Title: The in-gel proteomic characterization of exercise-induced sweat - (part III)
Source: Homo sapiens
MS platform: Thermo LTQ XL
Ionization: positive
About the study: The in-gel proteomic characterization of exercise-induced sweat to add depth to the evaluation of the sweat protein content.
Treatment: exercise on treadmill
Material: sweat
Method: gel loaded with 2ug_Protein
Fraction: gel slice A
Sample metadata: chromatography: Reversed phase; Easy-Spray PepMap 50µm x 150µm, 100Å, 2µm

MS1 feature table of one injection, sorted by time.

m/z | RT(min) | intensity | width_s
795.703 | 44.86 | 4.0e4 | 38
1117.178 | 44.86 | 3.9e4 | 64
931.483 | 44.86 | 3.8e4 | 64
1096.328 | 44.86 | 3.6e4 | 30
1438.198 | 44.86 | 3.6e4 | 30
1067.819 | 44.86 | 3.5e4 | 38
922.314 | 44.86 | 3.5e4 | 38
560.784 | 44.86 | 3.5e4 | 38
914.878 | 44.86 | 3.4e4 | 80
972.979 | 44.86 | 3.4e4 | 47
1144.242 | 44.86 | 3.3e4 | 81
920.313 | 44.86 | 3.1e4 | 72
951.028 | 44.86 | 3.1e4 | 30
886.957 | 44.86 | 3.1e4 | 47
1120.564 | 44.86 | 3.1e4 | 89
915.713 | 44.86 | 3.0e4 | 38
1035.307 | 44.86 | 3.0e4 | 30
1001.001 | 44.86 | 2.9e4 | 64
1139.342 | 44.86 | 2.9e4 | 64
1138.592 | 44.86 | 2.7e4 | 64
1144.579 | 44.86 | 2.7e4 | 38
714.432 | 44.86 | 2.7e4 | 47
439.721 | 44.86 | 2.6e4 | 55
1106.579 | 44.86 | 2.6e4 | 38
1182.270 | 44.86 | 2.5e4 | 30
973.230 | 44.86 | 2.5e4 | 80
1171.867 | 44.86 | 2.4e4 | 64
390.187 | 44.86 | 2.4e4 | 64
1171.616 | 44.86 | 2.4e4 | 89
924.147 | 44.86 | 2.4e4 | 55
1107.369 | 44.86 | 2.4e4 | 55
836.494 | 44.86 | 2.3e4 | 38
858.434 | 44.86 | 2.3e4 | 55
758.415 | 44.86 | 2.3e4 | 38
894.008 | 44.86 | 2.3e4 | 89
926.150 | 44.86 | 2.3e4 | 64
937.293 | 44.86 | 2.1e4 | 21
496.263 | 44.86 | 1.8e4 | 114
932.983 | 44.86 | 1.7e4 | 114
551.257 | 44.86 | 1.6e4 | 55
915.458 | 44.86 | 1.6e4 | 55
914.809 | 44.86 | 1.5e4 | 38
917.808 | 44.86 | 1.5e4 | 72
1177.585 | 44.86 | 1.4e4 | 81
664.341 | 44.86 | 1.2e4 | 114
934.813 | 44.86 | 1.2e4 | 72
1120.772 | 44.86 | 1.1e4 | 81
711.340 | 44.86 | 1.1e4 | 55
882.953 | 44.86 | 1.1e4 | 72
968.724 | 44.86 | 1.1e4 | 89
1109.576 | 44.98 | 4.2e4 | 30
1109.376 | 44.98 | 2.7e4 | 38
1003.541 | 44.98 | 2.0e4 | 72
1109.176 | 44.98 | 1.9e4 | 73
931.812 | 44.98 | 1.6e4 | 57
987.073 | 44.98 | 1.5e4 | 81
967.274 | 44.98 | 1.5e4 | 48
919.812 | 44.98 | 1.4e4 | 38
589.295 | 44.98 | 1.2e4 | 131
1147.842 | 44.98 | 1.2e4 | 72
1104.569 | 44.98 | 1.2e4 | 97
1008.040 | 44.98 | 1.1e4 | 55
1066.086 | 44.98 | 1.0e4 | 97
1072.316 | 44.98 | 6.9e3 | 72
1391.474 | 45.10 | 3.8e4 | 64
1117.378 | 45.10 | 2.2e4 | 64
915.079 | 45.10 | 1.6e4 | 72
1123.567 | 45.10 | 1.3e4 | 140
932.651 | 45.24 | 2.2e4 | 106
965.061 | 45.24 | 1.8e4 | 34
1130.830 | 45.24 | 1.0e4 | 125
911.463 | 45.24 | 9.2e3 | 130
932.318 | 45.38 | 3.0e4 | 55
1134.584 | 45.38 | 8.8e3 | 75
1067.152 | 45.52 | 3.6e4 | 25
1144.094 | 45.52 | 3.4e4 | 42
1004.542 | 45.52 | 3.1e4 | 59
1111.834 | 45.52 | 2.8e4 | 59
1096.829 | 45.52 | 2.6e4 | 97
887.206 | 45.52 | 2.6e4 | 123
1067.282 | 45.52 | 2.5e4 | 50
1097.079 | 45.52 | 2.5e4 | 80
1117.975 | 45.52 | 2.3e4 | 67
858.684 | 45.52 | 2.3e4 | 89
1114.379 | 45.52 | 2.2e4 | 76
1117.578 | 45.52 | 2.1e4 | 65
926.315 | 45.52 | 2.1e4 | 50
1145.243 | 45.52 | 1.7e4 | 57
934.311 | 45.52 | 1.6e4 | 42
1107.777 | 45.52 | 1.6e4 | 59
1391.975 | 45.52 | 1.6e4 | 106
1036.811 | 45.52 | 1.5e4 | 64
963.860 | 45.52 | 1.4e4 | 67
1144.345 | 45.52 | 1.3e4 | 130
452.029 | 45.52 | 1.2e4 | 34
1182.598 | 45.52 | 1.2e4 | 59
1178.590 | 45.52 | 1.1e4 | 48
430.088 | 45.52 | 1.1e4 | 389
935.148 | 45.52 | 1.1e4 | 222
915.963 | 45.52 | 1.1e4 | 92
